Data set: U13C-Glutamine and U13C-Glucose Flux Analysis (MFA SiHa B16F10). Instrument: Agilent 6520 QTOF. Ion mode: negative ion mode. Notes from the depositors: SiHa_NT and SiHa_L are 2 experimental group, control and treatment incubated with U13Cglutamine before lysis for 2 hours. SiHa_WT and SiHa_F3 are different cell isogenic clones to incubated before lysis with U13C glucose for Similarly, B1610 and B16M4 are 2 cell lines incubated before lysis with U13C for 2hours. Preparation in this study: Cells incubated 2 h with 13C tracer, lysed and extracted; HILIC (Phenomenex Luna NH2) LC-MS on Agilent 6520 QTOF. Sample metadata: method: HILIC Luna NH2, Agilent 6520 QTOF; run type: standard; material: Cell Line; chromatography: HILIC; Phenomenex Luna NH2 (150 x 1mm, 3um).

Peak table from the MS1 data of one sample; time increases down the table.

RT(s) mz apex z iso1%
1725 418.245 7.4e2 - -
1725 331.428 7.3e2 - -
1726 287.911 1.0e3 - -
1726 297.155 7.9e2 - -
1726 415.246 7.9e2 - -
1726 138.937 7.1e2 - -
1726 209.936 7.1e2 - -
1727 518.846 1.2e3 1 41
1727 259.918 8.2e2 - -
1727 737.177 7.5e2 - -
1728 369.241 1.6e3 - -
1728 410.244 1.2e3 - -
1728 662.225 9.3e2 1 60
1728 430.245 7.6e2 - -
1729 253.020 1.6e3 - -
1729 719.196 9.4e2 - -
1729 763.175 8.3e2 - -
1730 257.924 1.0e3 - -
1730 489.294 9.7e2 1 45
1730 293.174 9.6e2 - -
1730 212.080 7.2e2 - -
1731 449.276 7.5e2 - -
1732 291.103 1.2e3 - -
1732 318.890 1.0e3 - -
1732 306.078 1.0e3 - -
1733 393.291 1.6e3 - -
1733 233.047 1.4e3 - -
1733 171.140 1.2e3 - -
1733 494.956 1.0e3 - -
1734 433.294 1.2e3 - -
1734 473.288 1.0e3 - -
1734 519.096 7.9e2 - -
1734 138.936 7.6e2 - -
1735 475.296 1.1e3 - -
1735 407.154 8.6e2 - -
1735 205.157 7.6e2 - -
1735 437.973 7.1e2 - -
1736 196.992 7.2e2 - -
1737 407.267 1.2e3 - -
1737 459.293 9.1e2 - -
